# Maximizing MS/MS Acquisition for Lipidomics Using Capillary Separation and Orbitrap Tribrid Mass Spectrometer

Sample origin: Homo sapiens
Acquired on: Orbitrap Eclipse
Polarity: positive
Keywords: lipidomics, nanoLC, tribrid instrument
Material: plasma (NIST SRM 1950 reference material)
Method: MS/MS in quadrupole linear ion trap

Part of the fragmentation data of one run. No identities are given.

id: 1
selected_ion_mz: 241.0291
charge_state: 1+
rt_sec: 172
mzs: [56.9320,71.0401,86.0621,126.0250,158.0130,160.0000,175.9960,200.0691,213.9371,216.1600]
intensities: [63,36,71,57,100,72,40,36,48,96]

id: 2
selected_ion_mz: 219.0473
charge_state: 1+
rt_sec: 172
mzs: [56.9700,73.0431,74.9810,77.0251,91.0281,95.0321,105.0300,137.0460,142.9360,160.9841]
intensities: [4,95,5,5,100,25,7,5,6,6]

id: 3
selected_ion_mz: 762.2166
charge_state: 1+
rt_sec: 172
mzs: [108.0990,238.9511,299.1380,299.9750,301.1001,357.1871,416.9510,449.3960,669.9460,744.7740]
intensities: [39,36,100,46,68,43,31,29,52,39]

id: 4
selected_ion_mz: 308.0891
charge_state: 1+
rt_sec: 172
mzs: [56.9081,58.9831,90.8891,117.1301,123.0650,134.9710,137.0121,207.0210,235.1390,248.9990]
intensities: [10,100,3,10,15,3,3,4,3,3]

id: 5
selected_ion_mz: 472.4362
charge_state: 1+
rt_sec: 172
mzs: [84.1051,133.0570,185.0881,231.1690,326.0730,331.0981,354.6540,401.4861,406.3170,426.1070]
intensities: [41,54,42,56,46,100,38,53,54,40]

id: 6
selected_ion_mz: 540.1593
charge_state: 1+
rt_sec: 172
mzs: [167.0211,225.1061,282.8930,298.9830,300.8421,301.3010,302.0160,360.8581,403.8680,418.9940]
intensities: [57,48,54,40,53,50,43,40,37,100]

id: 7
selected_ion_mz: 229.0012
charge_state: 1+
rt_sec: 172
mzs: [54.9590,69.9680,100.0940,101.0980,108.0351,114.0650,136.9940,148.0360,195.0630,201.9490]
intensities: [39,41,100,77,87,49,43,50,56,50]

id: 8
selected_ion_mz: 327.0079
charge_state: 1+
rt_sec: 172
mzs: [56.9330,71.0990,73.0620,91.0350,99.0200,154.1121,221.1340,225.0530,227.0170,239.0271]
intensities: [8,11,19,8,50,10,93,36,9,100]

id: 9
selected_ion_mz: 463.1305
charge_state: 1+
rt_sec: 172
mzs: [72.9150,91.0230,149.0640,167.0090,341.1411,342.0550,358.9990,359.9481,430.0901,446.0520]
intensities: [14,6,8,8,5,17,31,100,42,8]

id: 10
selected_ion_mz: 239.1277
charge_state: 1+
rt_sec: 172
mzs: [57.0210,73.0220,81.0030,89.0470,91.0431,95.1220,105.0190,123.0160,133.0960,221.0410]
intensities: [23,35,15,32,56,13,32,23,18,100]

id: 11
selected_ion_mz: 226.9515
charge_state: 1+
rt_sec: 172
mzs: [54.9571,68.9750,73.0480,95.0300,107.0790,109.1340,121.1260,123.0820,148.9721,209.1400]
intensities: [100,4,22,4,4,4,7,7,4,10]

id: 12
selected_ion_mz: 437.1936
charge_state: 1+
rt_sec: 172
mzs: [82.9601,99.0510,260.1900,279.0491,335.1150,354.7161,378.9800,390.9011,419.2251,437.1950]
intensities: [7,18,5,9,7,6,6,5,11,100]

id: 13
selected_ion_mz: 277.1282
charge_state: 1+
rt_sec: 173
mzs: [57.0381,133.0231,157.0401,159.0270,171.1990,175.0360,179.0020,221.1090,235.1800,259.0320]
intensities: [30,18,40,29,17,15,17,27,100,14]

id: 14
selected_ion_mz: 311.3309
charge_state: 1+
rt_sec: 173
mzs: [56.9981,69.0441,71.0300,72.9290,85.1000,91.0841,221.0710,225.0240,239.0230,275.0540]
intensities: [10,6,5,18,5,17,81,44,100,5]

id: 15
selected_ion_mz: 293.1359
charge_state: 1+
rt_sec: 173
mzs: [56.9900,58.9570,69.0190,85.0510,95.0010,101.0500,121.0130,123.0481,148.9721,275.0461]
intensities: [11,13,5,6,9,100,5,6,13,13]

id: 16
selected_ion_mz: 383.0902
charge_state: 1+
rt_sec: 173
mzs: [86.1030,177.1791,216.1391,239.2791,241.0441,241.9180,246.8031,260.8900,327.1660,365.1011]
intensities: [21,22,26,23,52,100,23,22,22,24]

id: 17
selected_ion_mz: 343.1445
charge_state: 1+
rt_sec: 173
mzs: [73.0050,75.0270,91.0371,104.9130,124.9980,163.0360,220.0930,247.2010,324.9280,327.2130]
intensities: [58,13,40,53,19,100,25,13,13,23]

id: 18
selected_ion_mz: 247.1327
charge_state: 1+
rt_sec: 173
mzs: [56.9780,94.9530,97.0090,109.0770,115.1520,134.9951,177.0611,219.0250,223.9240,229.1380]
intensities: [43,58,46,43,62,46,48,47,100,85]

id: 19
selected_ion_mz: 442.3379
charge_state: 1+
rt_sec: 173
mzs: [58.9190,98.9840,100.0221,101.0311,102.0160,117.1330,353.0850,389.0940,414.1670,424.4350]
intensities: [39,100,21,15,22,11,43,11,10,12]

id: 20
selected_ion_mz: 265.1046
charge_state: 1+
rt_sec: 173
mzs: [57.0041,82.9840,95.1330,123.1210,137.0500,148.9850,163.0371,176.9940,205.0211,229.0560]
intensities: [100,59,58,50,49,54,46,77,48,50]

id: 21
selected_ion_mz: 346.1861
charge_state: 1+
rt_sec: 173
mzs: [69.0900,99.0480,108.0380,109.0590,128.1701,199.1370,254.0921,306.0451,318.0910,329.0210]
intensities: [16,48,100,16,31,15,19,15,26,22]

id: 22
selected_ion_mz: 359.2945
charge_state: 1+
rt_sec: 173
mzs: [57.0550,72.9340,82.9390,90.8891,98.9911,100.0400,177.1240,238.0531,270.0550,341.2350]
intensities: [6,8,5,9,100,40,7,9,16,9]

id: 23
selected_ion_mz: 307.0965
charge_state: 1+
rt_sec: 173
mzs: [59.0070,90.9690,101.0530,115.1160,167.0901,233.8560,249.0660,262.0980,290.0951,291.1041]
intensities: [13,26,100,31,16,13,21,14,25,13]

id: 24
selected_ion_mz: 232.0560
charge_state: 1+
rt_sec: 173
mzs: [54.9970,100.9710,105.0160,109.0420,110.9431,123.1120,129.1350,160.0141,204.0410,215.1060]
intensities: [100,85,69,92,77,71,72,56,70,52]

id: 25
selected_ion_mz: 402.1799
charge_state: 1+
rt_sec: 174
mzs: [99.0160,149.0120,220.9921,222.0450,225.0491,225.9330,239.0101,240.0031,296.0650,299.9880]
intensities: [71,30,53,61,100,99,42,75,89,44]

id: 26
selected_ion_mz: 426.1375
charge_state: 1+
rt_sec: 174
mzs: [58.9871,101.0940,210.2620,229.0280,270.7451,271.1151,282.2971,349.1330,350.1450,354.1330]
intensities: [12,49,27,100,23,41,12,21,14,14]

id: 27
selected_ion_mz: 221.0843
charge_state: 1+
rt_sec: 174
mzs: [57.0201,72.9591,74.9631,91.0421,92.9850,107.1420,122.9910,149.0571,176.9260,209.0141]
intensities: [4,13,7,13,6,4,5,100,5,4]

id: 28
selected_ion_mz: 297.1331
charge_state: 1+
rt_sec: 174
mzs: [55.0111,56.9920,68.9581,72.9881,91.0331,225.0080,226.1550,227.0040,280.9401,297.1341]
intensities: [15,21,23,25,29,43,24,100,16,18]

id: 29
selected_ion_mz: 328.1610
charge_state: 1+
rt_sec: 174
mzs: [56.9030,72.9850,90.9660,99.0230,152.9940,174.7871,221.0900,225.0540,230.0740,239.0011]
intensities: [10,12,9,41,10,6,78,40,6,100]

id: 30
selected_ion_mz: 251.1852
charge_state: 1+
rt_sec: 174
mzs: [57.0051,58.9091,60.0070,101.0690,149.0991,150.0100,193.1420,196.0310,234.0850,234.9820]
intensities: [33,100,29,20,16,38,18,29,21,41]

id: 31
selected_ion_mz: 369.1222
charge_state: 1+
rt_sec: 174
mzs: [73.0451,91.0760,101.0090,111.0331,129.0000,130.0430,147.1060,285.0130,286.0130,356.0780]
intensities: [58,68,51,66,100,34,41,38,88,33]

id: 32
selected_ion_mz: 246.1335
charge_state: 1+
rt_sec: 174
mzs: [68.9941,83.0550,84.9601,97.0841,111.1250,115.0450,131.9551,159.9310,162.0280,168.9640]
intensities: [53,28,14,21,28,100,15,19,55,17]

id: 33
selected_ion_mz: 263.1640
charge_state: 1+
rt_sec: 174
mzs: [56.9330,81.0790,94.9330,113.1480,134.9440,146.9550,149.0891,161.0361,189.1240,263.1630]
intensities: [15,13,18,16,19,13,12,19,13,100]

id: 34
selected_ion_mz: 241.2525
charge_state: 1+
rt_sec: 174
mzs: [55.0250,57.0250,69.0620,70.9760,83.0530,97.0221,105.0870,109.0390,197.1360,223.0830]
intensities: [48,75,45,33,36,31,49,31,100,40]

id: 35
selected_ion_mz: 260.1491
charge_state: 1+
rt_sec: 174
mzs: [54.9221,56.9890,85.0000,91.0961,99.0470,101.0941,113.1110,148.9051,183.0180,199.9781]
intensities: [39,22,10,10,25,10,100,11,15,10]

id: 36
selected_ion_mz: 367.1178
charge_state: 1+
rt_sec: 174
mzs: [56.9340,58.9880,85.0530,102.0411,163.9810,168.9790,225.9780,243.9070,268.8340,349.0500]
intensities: [21,85,19,16,15,17,47,100,19,30]

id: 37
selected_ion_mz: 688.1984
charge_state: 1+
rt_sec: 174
mzs: [107.9771,239.1231,343.9151,356.2850,358.9620,359.8920,360.9160,431.0880,432.9860,595.1180]
intensities: [44,48,57,42,46,40,100,50,45,42]

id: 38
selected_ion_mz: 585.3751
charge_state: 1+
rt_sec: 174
mzs: [102.1131,168.0350,285.1000,302.2760,385.1320,405.0181,415.2550,449.7430,452.3260,567.1210]
intensities: [100,63,49,47,66,39,47,68,79,69]

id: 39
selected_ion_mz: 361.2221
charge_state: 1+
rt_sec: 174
mzs: [70.9960,99.0431,128.9891,142.1871,162.8931,185.1260,186.9941,201.0871,327.1270,343.0401]
intensities: [37,46,100,40,41,57,26,25,24,24]

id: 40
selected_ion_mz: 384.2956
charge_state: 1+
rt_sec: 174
mzs: [57.0110,59.0441,102.9200,117.1330,175.1960,202.0871,209.0720,328.0190,331.4020,348.1500]
intensities: [30,100,14,34,23,17,12,12,11,12]

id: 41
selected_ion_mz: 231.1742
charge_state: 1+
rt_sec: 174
mzs: [69.0040,94.9901,96.9541,121.1051,133.0020,147.1031,175.0780,184.9621,189.1230,213.1561]
intensities: [46,53,61,66,55,76,76,100,74,57]

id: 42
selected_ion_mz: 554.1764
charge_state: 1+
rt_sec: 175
mzs: [148.9751,221.2120,222.0201,223.1300,226.8680,239.2601,240.9680,300.9820,301.9771,370.8720]
intensities: [39,68,35,100,39,42,79,47,37,38]

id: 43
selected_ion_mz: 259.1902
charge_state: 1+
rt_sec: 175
mzs: [54.9820,70.9671,95.1040,111.0131,129.0220,158.9650,166.9011,203.1540,213.0990,214.9890]
intensities: [44,42,42,49,82,100,46,47,42,71]

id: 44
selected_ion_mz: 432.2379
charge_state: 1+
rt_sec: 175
mzs: [90.9401,99.0070,119.1111,129.0240,133.0850,135.0611,361.0581,362.0161,414.0031,415.1100]
intensities: [4,4,100,7,7,28,5,8,13,6]

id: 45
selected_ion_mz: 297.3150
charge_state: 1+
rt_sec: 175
mzs: [56.9951,69.0420,72.9641,85.0160,91.0520,97.0770,225.0040,227.0591,280.9800,283.0580]
intensities: [24,16,27,18,15,15,32,100,14,18]

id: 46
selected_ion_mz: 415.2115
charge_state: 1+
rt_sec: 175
mzs: [72.9781,119.0270,120.0971,129.0780,202.0270,216.0471,344.9960,345.8770,346.2581,397.9401]
intensities: [9,100,57,15,6,12,5,16,7,5]

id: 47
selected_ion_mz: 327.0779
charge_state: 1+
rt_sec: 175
mzs: [57.0311,73.0461,91.0410,94.9651,98.9591,221.0551,224.7920,225.1580,233.0791,239.0320]
intensities: [5,7,9,5,35,59,10,16,6,100]

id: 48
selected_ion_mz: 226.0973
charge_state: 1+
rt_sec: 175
mzs: [54.9531,56.9590,69.0250,72.9730,83.0311,107.0151,108.9731,121.0500,123.1521,209.1310]
intensities: [100,8,7,21,45,6,8,10,9,23]

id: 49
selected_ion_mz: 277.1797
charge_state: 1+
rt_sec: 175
mzs: [56.9320,59.9710,111.0011,157.0030,158.0821,162.9540,218.9080,222.1951,235.0520,236.1261]
intensities: [8,100,4,4,8,4,5,4,6,14]

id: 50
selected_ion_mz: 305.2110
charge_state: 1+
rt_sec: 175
mzs: [68.9500,71.0221,110.9800,112.0581,160.9910,163.9431,203.0960,245.1740,259.2380,287.1860]
intensities: [33,33,38,68,38,100,37,33,30,66]

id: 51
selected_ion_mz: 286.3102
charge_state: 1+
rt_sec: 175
mzs: [57.0190,71.0431,99.0340,125.0410,145.0370,153.0300,160.9470,162.9730,218.9880,268.0520]
intensities: [100,23,21,20,20,48,32,40,30,21]

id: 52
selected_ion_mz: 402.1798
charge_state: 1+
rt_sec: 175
mzs: [148.9830,223.9980,225.0410,225.9980,228.0671,239.9670,241.0211,297.0790,298.0590,302.0641]
intensities: [77,43,40,98,65,43,48,38,100,38]

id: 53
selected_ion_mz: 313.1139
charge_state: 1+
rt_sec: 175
mzs: [54.9361,56.9150,81.0820,91.0920,92.0340,99.0500,148.9261,149.9760,225.0271,225.8040]
intensities: [34,5,24,100,63,7,42,33,44,2]

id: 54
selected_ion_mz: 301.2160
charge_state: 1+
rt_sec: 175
mzs: [98.9850,109.0671,146.9910,173.0661,213.1191,215.9950,242.0060,254.9810,255.3220,283.1510]
intensities: [47,45,62,57,50,77,100,53,46,92]

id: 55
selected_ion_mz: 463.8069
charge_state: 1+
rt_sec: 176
mzs: [73.0630,91.0980,148.9910,340.9640,343.1820,359.0230,359.8110,361.0010,407.8070,430.9980]
intensities: [13,9,10,11,17,18,16,100,13,39]

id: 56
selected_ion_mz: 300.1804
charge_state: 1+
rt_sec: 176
mzs: [71.0990,83.9940,102.0690,109.0180,125.0350,191.0121,209.0931,254.1290,282.0441,283.2480]
intensities: [39,31,37,39,31,42,47,53,100,83]

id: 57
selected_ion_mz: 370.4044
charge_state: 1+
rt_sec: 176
mzs: [56.9620,73.0281,148.8970,150.0200,167.0311,167.9581,281.9970,299.1740,300.0700,328.0360]
intensities: [11,10,76,53,63,43,14,36,100,18]

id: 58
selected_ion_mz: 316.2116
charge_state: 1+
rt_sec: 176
mzs: [56.9410,92.1110,102.0850,123.0301,139.1690,139.9180,150.0140,150.9470,203.1931,227.1040]
intensities: [100,35,60,72,75,43,46,39,31,67]

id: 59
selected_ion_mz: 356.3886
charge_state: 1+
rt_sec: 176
mzs: [56.9951,73.0550,73.9330,90.9900,151.0411,177.1190,249.1481,269.9720,285.1320,286.0140]
intensities: [47,75,22,59,18,26,46,20,25,100]

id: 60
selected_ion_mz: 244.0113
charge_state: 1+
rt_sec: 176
mzs: [54.9291,56.9120,72.9160,83.0461,111.9800,129.9680,157.8770,159.8920,216.0730,226.1450]
intensities: [79,7,21,100,11,7,9,32,11,15]

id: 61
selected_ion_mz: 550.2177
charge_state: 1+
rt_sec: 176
mzs: [220.9811,222.0381,223.0920,224.0950,226.1020,239.1030,240.1120,241.0521,298.0620,371.1150]
intensities: [49,61,57,52,50,100,95,81,62,46]

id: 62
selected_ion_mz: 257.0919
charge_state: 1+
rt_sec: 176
mzs: [54.9120,56.9290,69.0850,108.1000,109.0211,121.9880,135.9830,142.1451,158.8711,183.0291]
intensities: [23,100,24,83,24,24,60,54,23,31]

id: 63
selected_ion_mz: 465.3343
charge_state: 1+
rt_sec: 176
mzs: [73.0570,91.1261,225.1300,343.6971,344.0490,360.1460,361.0790,361.9810,362.8690,431.9280]
intensities: [19,19,16,13,22,20,56,100,13,30]

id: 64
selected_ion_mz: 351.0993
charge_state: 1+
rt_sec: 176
mzs: [80.9761,101.0510,165.1400,191.0420,227.9531,229.9531,283.1500,291.1701,297.0920,315.1161]
intensities: [11,100,14,9,32,8,8,8,9,9]

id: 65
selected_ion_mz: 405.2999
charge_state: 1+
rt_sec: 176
mzs: [56.9710,71.0270,84.9770,148.8930,225.9620,226.8680,227.9161,241.2670,297.2730,298.2530]
intensities: [41,100,42,62,42,79,44,39,49,78]

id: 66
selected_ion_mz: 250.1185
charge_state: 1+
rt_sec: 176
mzs: [58.8961,81.0941,100.9811,160.9891,162.1550,194.0540,204.0031,205.9350,221.8690,231.9311]
intensities: [78,100,76,53,60,48,89,46,47,94]

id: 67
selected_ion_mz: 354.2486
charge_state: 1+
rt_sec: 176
mzs: [58.8891,87.0011,99.0060,100.9910,103.0010,142.0400,164.0361,173.0550,318.9400,336.3660]
intensities: [100,84,13,35,21,15,18,15,22,12]

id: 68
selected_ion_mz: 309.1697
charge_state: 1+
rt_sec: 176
mzs: [56.9720,58.9801,68.9810,80.9810,117.1251,123.0090,193.0211,207.1330,213.0211,291.1660]
intensities: [11,100,4,4,6,12,3,5,4,4]

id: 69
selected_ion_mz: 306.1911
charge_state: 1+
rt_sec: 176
mzs: [54.9120,72.8990,99.0060,112.9920,164.1040,164.9970,181.0110,260.0090,287.7111,289.2700]
intensities: [10,23,100,7,22,20,8,5,5,7]

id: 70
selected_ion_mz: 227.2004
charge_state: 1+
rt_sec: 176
mzs: [54.9551,55.9241,57.0811,59.9450,73.0010,83.0431,84.0321,88.0280,95.1220,200.0990]
intensities: [100,41,23,22,23,42,36,15,22,14]

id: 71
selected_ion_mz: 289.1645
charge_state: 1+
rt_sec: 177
mzs: [71.0800,95.0661,99.0201,121.0780,151.1050,163.1180,189.1510,229.0440,231.1961,271.0230]
intensities: [28,24,100,23,18,20,19,58,22,57]

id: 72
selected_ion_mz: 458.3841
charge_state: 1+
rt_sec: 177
mzs: [72.0251,88.9490,127.0491,203.1140,258.0471,288.3450,341.2080,387.2480,393.8740,398.3641]
intensities: [38,42,100,83,40,36,43,42,43,36]

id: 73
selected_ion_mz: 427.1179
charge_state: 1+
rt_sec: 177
mzs: [56.8900,71.0940,81.0810,121.1070,139.0871,149.0520,157.0230,185.1320,203.0300]
intensities: [6,12,3,11,26,2,2,26,100]

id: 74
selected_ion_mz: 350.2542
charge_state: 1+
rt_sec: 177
mzs: [99.0500,108.9151,133.1240,135.1620,146.9351,171.0880,201.8790,228.9430,230.0180,243.1090]
intensities: [36,20,17,17,27,100,16,30,20,19]

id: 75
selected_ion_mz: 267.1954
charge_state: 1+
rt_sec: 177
mzs: [59.0291,81.0121,95.1090,97.0190,98.9610,101.0770,185.8720,195.1510,211.1580,250.2530]
intensities: [100,49,56,88,64,48,56,64,73,56]

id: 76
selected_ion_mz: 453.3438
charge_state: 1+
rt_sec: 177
mzs: [176.9750,209.1411,209.9930,227.0031,254.8560,340.3010,375.2910,394.1710,411.1691,435.3650]
intensities: [40,47,61,26,27,27,29,24,34,100]

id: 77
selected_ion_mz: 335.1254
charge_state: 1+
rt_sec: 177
mzs: [56.9360,107.0191,121.0800,133.0461,149.0220,205.1021,271.0050,279.0770,289.2150,317.1410]
intensities: [19,16,49,16,100,15,19,11,12,61]

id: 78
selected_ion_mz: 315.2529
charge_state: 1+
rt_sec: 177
mzs: [57.0290,91.0051,92.0090,121.0750,139.0840,148.9950,149.9650,185.0870,203.0950,226.0181]
intensities: [44,100,45,50,89,69,40,35,93,45]

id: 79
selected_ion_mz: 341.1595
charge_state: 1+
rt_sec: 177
mzs: [54.9170,56.9221,71.0740,73.0421,90.9850,99.0821,125.1311,305.3200,323.1490,324.9471]
intensities: [15,5,5,100,83,83,3,5,13,37]

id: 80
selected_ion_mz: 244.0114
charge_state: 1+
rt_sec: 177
mzs: [54.8970,69.0000,83.0551,97.0970,109.0720,111.0530,114.9660,128.9740,162.0331,163.9480]
intensities: [12,44,26,20,20,25,100,22,29,18]

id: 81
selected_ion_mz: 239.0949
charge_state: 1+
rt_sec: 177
mzs: [56.9370,72.9400,83.1021,91.9050,95.0921,122.0240,158.0661,183.9271,212.0861,222.0420]
intensities: [50,39,23,28,29,20,43,25,22,100]

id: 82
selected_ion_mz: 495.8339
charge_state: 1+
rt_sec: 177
mzs: [64.9670,227.1881,360.9100,422.7451,432.8560,440.7771,442.9040,478.2570,478.7140,479.4831]
intensities: [25,28,16,17,21,22,16,17,100,19]

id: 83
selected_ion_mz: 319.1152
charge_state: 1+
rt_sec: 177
mzs: [92.9690,99.0070,113.9380,133.0580,149.1450,193.0751,216.9981,224.9251,272.9650,301.0470]
intensities: [12,100,12,12,17,13,14,12,12,38]

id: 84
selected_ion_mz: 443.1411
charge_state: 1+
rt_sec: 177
mzs: [56.9651,71.0311,121.1040,139.1631,185.1010,203.0760,220.9520,222.0170,238.9920,315.2271]
intensities: [6,12,5,14,29,100,4,3,6,3]

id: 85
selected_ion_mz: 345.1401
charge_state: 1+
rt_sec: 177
mzs: [90.9081,123.0340,125.0260,163.0050,172.9940,204.0731,204.9220,215.1220,222.0450,254.9900]
intensities: [9,8,7,9,9,37,7,6,100,10]

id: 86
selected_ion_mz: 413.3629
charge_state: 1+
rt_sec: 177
mzs: [56.9950,71.0060,85.0741,86.9901,111.0360,128.9621,189.0420,197.0960,203.1321,301.2670]
intensities: [46,60,79,38,57,88,47,36,39,100]

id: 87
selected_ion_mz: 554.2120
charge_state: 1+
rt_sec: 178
mzs: [220.9261,223.1770,225.1451,239.0860,240.1100,241.0470,243.2060,300.9441,355.0370,373.3681]
intensities: [27,100,49,27,26,50,31,41,33,30]

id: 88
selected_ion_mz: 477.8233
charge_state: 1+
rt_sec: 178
mzs: [167.1130,221.0900,224.0561,226.9330,240.0800,298.0540,299.9891,372.0161,419.2280,442.9260]
intensities: [67,58,75,53,91,91,100,73,51,46]

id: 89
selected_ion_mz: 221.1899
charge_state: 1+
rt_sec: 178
mzs: [57.0311,72.9940,74.9890,77.0191,91.0831,95.0350,105.0011,142.9760,161.0320,179.0210]
intensities: [4,99,4,4,100,24,8,8,7,5]

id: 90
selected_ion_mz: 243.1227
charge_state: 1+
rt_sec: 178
mzs: [56.9920,81.1041,83.0861,95.1260,96.9270,102.0620,109.1020,113.0880,201.0911,202.1051]
intensities: [82,44,43,56,46,45,55,100,44,64]

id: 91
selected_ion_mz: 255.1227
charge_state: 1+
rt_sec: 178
mzs: [54.9590,57.0160,69.0430,83.0640,95.0220,109.0691,111.0310,114.0250,121.0530,135.0371]
intensities: [39,100,75,54,40,33,33,33,47,37]

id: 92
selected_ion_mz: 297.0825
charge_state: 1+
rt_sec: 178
mzs: [73.0220,81.0440,86.9301,88.0550,90.9440,99.0171,226.1730,226.9410,228.1181,283.9850]
intensities: [33,48,35,36,42,46,64,77,100,50]

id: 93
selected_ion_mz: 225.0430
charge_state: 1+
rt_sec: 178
mzs: [54.9510,56.9790,69.0380,72.9771,83.0601,107.0710,109.1290,121.0310,122.9930,209.1340]
intensities: [100,5,4,18,49,4,6,5,4,12]

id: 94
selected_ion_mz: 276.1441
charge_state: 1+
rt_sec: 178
mzs: [56.9870,137.0240,157.0650,158.9960,160.9630,170.9920,179.1800,221.0771,235.0331,259.1371]
intensities: [22,12,42,31,15,15,15,35,100,13]

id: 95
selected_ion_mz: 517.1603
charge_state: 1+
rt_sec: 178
mzs: [73.0680,91.0690,221.0320,224.9281,225.2300,226.9100,239.0370,284.9500,298.9820,472.1400]
intensities: [22,20,100,69,53,20,90,24,21,24]

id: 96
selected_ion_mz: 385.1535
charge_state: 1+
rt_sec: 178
mzs: [149.0090,221.1190,222.9921,225.0810,226.1520,227.0701,239.0350,241.1181,297.1030,299.0031]
intensities: [20,21,32,62,28,100,26,30,23,24]

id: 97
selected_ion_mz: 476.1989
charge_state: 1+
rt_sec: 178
mzs: [167.0560,168.1101,222.0530,226.9990,240.2300,241.0890,242.1590,299.9110,300.9440,372.1051]
intensities: [58,49,47,61,44,65,46,71,49,100]

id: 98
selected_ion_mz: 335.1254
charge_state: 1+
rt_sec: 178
mzs: [56.9210,71.0310,100.1010,149.0011,190.9961,258.2360,275.9530,301.1710,308.2751,318.1860]
intensities: [100,56,77,81,73,53,71,51,51,70]

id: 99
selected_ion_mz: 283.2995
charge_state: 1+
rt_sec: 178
mzs: [54.9091,88.0741,142.0181]
intensities: [12,37,100]

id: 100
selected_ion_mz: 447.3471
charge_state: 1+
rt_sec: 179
mzs: [57.0460,72.9120,99.0430,142.0341,148.8490,149.1780,149.9860,167.1050,359.9481,362.0511]
intensities: [54,41,30,37,100,66,76,38,32,60]

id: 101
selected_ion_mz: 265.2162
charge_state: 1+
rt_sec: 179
mzs: [56.8970,97.1041,109.0890,133.0970,149.0040,159.0900,162.9941,177.1991,229.1870,247.2020]
intensities: [63,71,68,51,100,55,55,70,49,69]

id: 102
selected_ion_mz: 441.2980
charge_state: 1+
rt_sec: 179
mzs: [98.9710,315.0300,352.0381,352.7101,423.3200]
intensities: [100,2,32,2,2]

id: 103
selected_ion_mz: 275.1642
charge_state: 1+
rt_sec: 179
mzs: [57.0630,80.9530,83.1000,106.9590,109.0120,121.1181,144.9481,173.1321,247.0591,257.2320]
intensities: [45,40,51,55,39,37,43,46,45,100]

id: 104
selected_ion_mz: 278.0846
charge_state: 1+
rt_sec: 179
mzs: [54.8971,59.9530,97.0451,136.0461,158.0680,159.9590,184.1710,215.9400,222.0601,236.0860]
intensities: [11,100,9,11,15,12,10,8,11,45]

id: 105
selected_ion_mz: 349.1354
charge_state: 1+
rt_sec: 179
mzs: [121.1120,146.9541,148.8870,149.1920,153.0480,203.0061,221.1090,231.1081,261.1280,331.2540]
intensities: [7,100,17,8,7,8,7,8,10,13]

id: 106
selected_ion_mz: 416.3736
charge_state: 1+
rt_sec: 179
mzs: [71.0470,72.9830,101.0581,110.9691,119.0630,120.0470,128.9550,216.1760,345.2170,346.1310]
intensities: [8,7,7,20,100,67,30,14,7,14]

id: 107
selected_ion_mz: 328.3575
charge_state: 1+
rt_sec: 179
mzs: [57.0350,72.9940,90.9760,95.0461,98.9380,111.0610,221.0121,225.0990,234.0640,238.9850]
intensities: [11,10,10,7,6,6,81,42,7,100]

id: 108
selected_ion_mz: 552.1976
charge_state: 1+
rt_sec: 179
mzs: [221.0420,223.0480,225.0390,226.9740,239.0130,240.0940,241.0701,296.9890,298.9610,371.0620]
intensities: [56,39,46,33,100,40,58,32,35,42]

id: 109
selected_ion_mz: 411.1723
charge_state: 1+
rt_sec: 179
mzs: [144.9230,230.9211,233.1431,272.2120,272.9920,294.8900,327.0961,367.0471,369.1091,393.1920]
intensities: [12,15,14,12,30,11,100,19,29,22]

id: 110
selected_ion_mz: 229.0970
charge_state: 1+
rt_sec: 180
mzs: [54.9130,68.9840,83.1000,88.0440,94.9911,100.0311,108.0960,109.0850,115.0701,151.0810]
intensities: [19,25,11,11,9,100,86,12,12,12]

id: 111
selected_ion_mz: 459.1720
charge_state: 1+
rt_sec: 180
mzs: [148.9260,167.0000,168.0170,221.0910,224.9600,226.1331,239.0511,240.0580,298.9950,300.1410]
intensities: [69,66,54,77,100,61,78,63,57,94]

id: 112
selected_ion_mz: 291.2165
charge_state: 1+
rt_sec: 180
mzs: [70.9260,81.0590,95.1061,105.0420,109.0790,121.0411,179.0700,197.1020,219.1551,273.2541]
intensities: [15,15,14,22,13,100,22,35,13,20]

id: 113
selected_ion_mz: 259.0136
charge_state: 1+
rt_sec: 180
mzs: [100.9881,111.0570,129.0220,158.8790,175.0020,185.0781,212.8931,215.0070,217.0950,240.9940]
intensities: [82,100,62,95,42,47,65,96,53,51]

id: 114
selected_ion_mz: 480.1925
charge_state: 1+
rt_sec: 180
mzs: [151.0861,166.9640,223.9280,224.9460,227.0740,228.9680,241.0580,297.0970,359.0811,373.0551]
intensities: [52,66,74,70,100,58,99,77,65,97]

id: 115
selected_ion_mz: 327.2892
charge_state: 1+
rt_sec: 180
mzs: [57.0210,95.0890,98.9830,152.9680,171.0721,174.8890,228.8681,232.9600,251.0330,309.1240]
intensities: [5,9,100,16,6,14,5,45,15,10]

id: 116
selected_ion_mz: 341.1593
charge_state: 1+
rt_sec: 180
mzs: [56.9150,72.9200,81.1160,91.0750,92.0130,97.0291,99.0601,100.0310,288.8871,325.9140]
intensities: [17,95,9,100,20,8,70,28,24,49]

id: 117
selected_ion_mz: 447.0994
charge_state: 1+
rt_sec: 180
mzs: [56.9990,71.0260,72.9740,85.0680,99.0930,149.0231,167.0070,359.0310,360.9420,361.3700]
intensities: [14,16,19,20,18,100,19,20,51,19]

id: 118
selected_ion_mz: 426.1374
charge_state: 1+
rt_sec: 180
mzs: [56.9751,71.0321,81.0601,97.0831,111.1050,121.0800,139.0791,149.0970,185.0831,203.0890]
intensities: [9,13,3,3,2,11,27,3,25,100]
